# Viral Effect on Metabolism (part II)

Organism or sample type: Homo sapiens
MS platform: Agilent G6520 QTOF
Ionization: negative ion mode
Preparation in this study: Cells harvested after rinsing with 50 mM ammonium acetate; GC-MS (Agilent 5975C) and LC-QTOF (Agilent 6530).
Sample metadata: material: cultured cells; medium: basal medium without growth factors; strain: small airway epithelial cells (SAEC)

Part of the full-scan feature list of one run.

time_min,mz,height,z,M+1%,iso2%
12.84,197.007,3.0e3,-,-,-
12.84,271.095,2.8e3,-,-,-
12.86,265.162,7.9e3,1,16,-
12.86,253.085,3.0e3,-,-,-
12.86,121.038,2.7e3,-,-,-
12.86,291.118,2.5e3,-,-,-
12.88,255.247,1.4e4,-,-,-
12.88,193.066,5.4e3,-,-,-
12.98,722.041,6.4e3,1,29,-
12.99,540.053,3.8e5,1,18,4
12.99,562.034,6.3e4,1,19,5
12.99,578.008,2.6e4,1,20,12
12.99,684.082,2.5e4,1,29,7
12.99,724.072,6.4e3,1,31,-
12.99,706.046,5.6e3,-,-,-
12.99,408.011,4.3e3,1,18,-
12.99,584.015,3.4e3,1,22,-
12.99,720.058,3.1e3,1,34,-
13.01,662.101,2.8e5,1,25,6
13.01,993.659,8.4e3,2,77,-
13.01,740.048,2.7e3,-,-,-
13.16,253.069,2.9e3,-,-,-
13.18,204.914,2.6e3,-,-,-
13.19,174.060,3.8e3,-,-,-
13.21,233.046,6.9e3,-,-,-
13.21,188.940,2.7e3,-,-,-
13.24,247.049,7.3e3,-,-,-
13.33,635.359,2.7e3,-,-,-
13.33,700.057,2.6e3,1,42,-
13.34,274.054,2.6e3,-,-,-
13.41,202.055,4.2e3,-,-,-
13.43,122.968,4.4e3,-,-,-
13.49,138.942,3.9e3,-,-,-
13.49,515.293,2.7e3,-,-,-
13.49,253.071,2.6e3,-,-,-
13.51,416.269,8.5e3,-,-,-
13.51,609.356,2.6e3,-,-,-
13.53,475.300,2.9e3,-,-,-
13.53,275.106,2.8e3,-,-,-
13.54,448.268,3.0e3,-,-,-
13.56,489.285,4.5e3,-,-,-
13.56,599.378,3.5e3,-,-,-
13.61,249.025,5.2e3,-,-,-
13.61,473.284,4.5e3,-,-,-
13.61,475.301,3.1e3,-,-,-
13.61,591.336,2.8e3,-,-,-
13.63,517.285,2.7e3,-,-,-
13.68,61.989,2.9e3,-,-,-
13.68,460.303,2.6e3,-,-,-
13.74,447.274,5.5e3,-,-,-
13.74,347.211,2.8e3,-,-,-
13.78,487.282,5.2e3,-,-,-
13.91,461.287,4.5e3,-,-,-
13.93,488.283,2.7e3,-,-,-
13.96,265.148,8.2e3,-,-,-
13.96,459.310,6.5e3,-,-,-
13.96,607.383,6.2e3,-,-,-
13.99,581.368,1.1e4,-,-,-
14.13,391.248,2.9e3,-,-,-
14.16,253.071,2.6e3,-,-,-
14.21,514.300,3.9e3,-,-,-
14.21,417.270,3.1e3,-,-,-
14.26,291.102,3.0e3,-,-,-
14.26,325.020,3.0e3,-,-,-
14.26,448.269,2.9e3,-,-,-
14.39,248.973,8.7e3,-,-,-
14.44,450.311,2.7e3,-,-,-
14.48,304.170,3.2e3,-,-,-
14.53,293.178,3.4e3,-,-,-
14.54,220.066,2.9e3,-,-,-
14.54,414.253,2.7e3,-,-,-
14.61,196.995,4.0e3,-,-,-
14.63,253.069,3.0e3,-,-,-
14.69,582.370,4.5e3,-,-,-
14.86,253.021,9.7e3,-,-,-
14.86,253.071,2.7e3,-,-,-
14.99,249.028,3.7e3,-,-,-
15.01,253.072,2.7e3,-,-,-
15.06,463.292,3.5e3,-,-,-
15.14,132.998,2.6e3,-,-,-
15.19,388.970,2.6e3,-,-,-
15.23,285.047,7.7e3,-,-,-
15.23,390.253,6.8e3,-,-,-
15.23,249.027,3.8e3,-,-,-
15.26,232.925,4.9e3,-,-,-
15.28,318.262,2.9e3,-,-,-
15.29,329.030,1.6e4,1,15,-
15.29,174.958,3.3e3,-,-,-
15.36,365.228,3.1e3,-,-,-
15.36,417.270,2.8e3,-,-,-
15.39,253.067,2.6e3,-,-,-
15.41,249.024,4.3e3,-,-,-
15.43,205.054,2.7e3,-,-,-
15.46,194.940,2.5e3,-,-,-
15.48,173.004,7.6e3,-,-,-
15.48,253.073,3.2e3,-,-,-
15.49,130.994,5.4e3,-,-,-
15.49,174.960,2.6e3,-,-,-
15.51,238.979,9.0e3,1,9,-
15.61,139.001,7.5e3,-,-,-
15.61,572.079,3.5e3,1,27,-
15.63,117.020,7.6e4,1,6,-
15.64,133.015,3.4e5,1,5,1
15.64,115.004,7.2e4,1,5,-
15.64,71.015,1.4e4,1,5,-
15.64,73.030,9.2e3,-,-,-
15.64,154.992,6.5e3,-,-,-
15.64,236.988,4.5e3,-,-,-
15.64,275.022,2.8e3,-,-,-
15.64,289.017,2.7e3,-,-,-
15.69,542.068,1.3e4,1,20,5
15.69,585.073,7.4e3,1,25,-
15.71,188.982,8.1e3,-,-,-
15.74,696.138,8.8e3,1,30,-
15.74,459.030,8.4e3,1,12,9
15.76,229.012,8.0e4,1,6,-
15.78,173.004,4.9e3,-,-,-
15.79,138.981,1.0e4,-,-,-
15.79,678.096,8.3e3,1,27,-
15.79,271.030,3.1e3,-,-,-
15.79,511.022,2.6e3,-,-,-
15.81,96.970,1.8e4,-,-,-
15.81,489.040,1.0e4,1,16,5
15.81,495.059,3.1e3,-,-,-
15.83,720.103,2.8e3,1,33,-
15.84,265.042,3.1e4,-,-,-
15.86,698.121,3.3e4,1,25,8
15.86,541.033,4.5e3,-,-,-
15.86,714.117,4.0e3,1,35,-
15.86,682.125,3.9e3,1,28,-
15.88,289.033,1.3e5,1,8,2
15.88,519.051,2.2e4,1,16,7
15.88,525.071,5.8e3,1,11,-
15.88,1066.160,3.9e3,1,40,-
15.88,571.043,3.7e3,1,19,-
15.88,160.962,3.0e3,-,-,-
15.89,259.023,1.8e5,1,7,2
15.89,549.062,2.3e4,1,17,6
15.89,368.060,1.7e4,1,17,-
15.89,199.001,8.8e3,1,6,-
15.89,579.070,7.5e3,1,18,7
15.89,336.999,4.0e3,-,-,-
15.89,555.080,3.4e3,-,-,-
15.91,207.015,6.7e3,-,-,-
15.91,528.053,5.0e3,1,23,-
15.91,628.089,3.1e3,1,26,-
15.93,784.149,3.3e5,1,32,8
15.93,391.571,2.7e4,2,35,-
15.93,806.128,1.8e4,1,36,11
15.93,822.104,7.9e3,1,35,-
15.93,1074.189,3.7e3,-,-,-
15.93,367.009,3.6e3,-,-,-
15.93,557.080,3.5e3,-,-,-
15.94,356.989,1.5e4,1,8,12
15.94,387.000,1.0e4,1,11,12
15.94,363.020,2.6e3,-,-,-
15.96,255.038,6.6e3,-,-,-
15.96,255.086,6.0e3,-,-,-
15.96,904.099,3.1e3,1,41,15
15.96,378.978,2.9e3,-,-,-
15.98,297.060,1.2e4,1,11,-
15.98,118.942,4.6e3,-,-,-
16.01,664.115,1.4e4,1,27,8
16.01,288.953,3.1e3,-,-,-
16.03,782.131,3.8e3,1,44,-
16.03,455.097,3.7e3,1,24,-
16.04,254.009,5.4e3,-,-,-
16.06,313.055,6.3e3,1,18,-
16.06,369.047,3.4e3,-,-,-
16.21,346.055,3.0e4,1,15,3
16.23,463.291,2.6e3,-,-,-
16.33,165.020,8.8e5,1,8,1
16.33,121.030,7.2e5,1,7,1
16.33,187.001,1.1e4,1,12,-
16.34,77.040,4.4e4,-,-,-
16.34,353.027,8.7e3,1,20,-
16.36,202.975,4.3e3,-,-,-
16.36,558.063,2.8e3,1,19,-
16.39,78.044,3.1e3,-,-,-
16.54,249.017,2.8e3,-,-,-
16.76,174.954,6.1e3,-,-,-
16.79,983.996,3.6e3,-,-,-
16.79,955.972,3.6e3,-,-,-
17.06,440.027,2.6e3,-,-,-
17.08,362.050,1.5e5,1,13,2
17.08,384.032,1.3e4,1,15,-
17.08,400.005,6.3e3,1,16,10
17.08,725.108,4.3e3,1,28,-
17.19,194.906,2.5e3,-,-,-
17.24,463.296,3.2e3,-,-,-
17.24,258.922,2.7e3,-,-,-
17.28,423.275,2.5e3,-,-,-
17.31,194.939,2.8e3,-,-,-
17.31,364.238,2.7e3,-,-,-
17.38,247.055,3.5e3,-,-,-
17.38,365.228,3.1e3,-,-,-
17.44,253.020,6.1e3,-,-,-
17.46,154.948,2.3e4,-,-,-
17.46,435.286,5.5e3,-,-,-
17.46,247.052,3.2e3,-,-,-
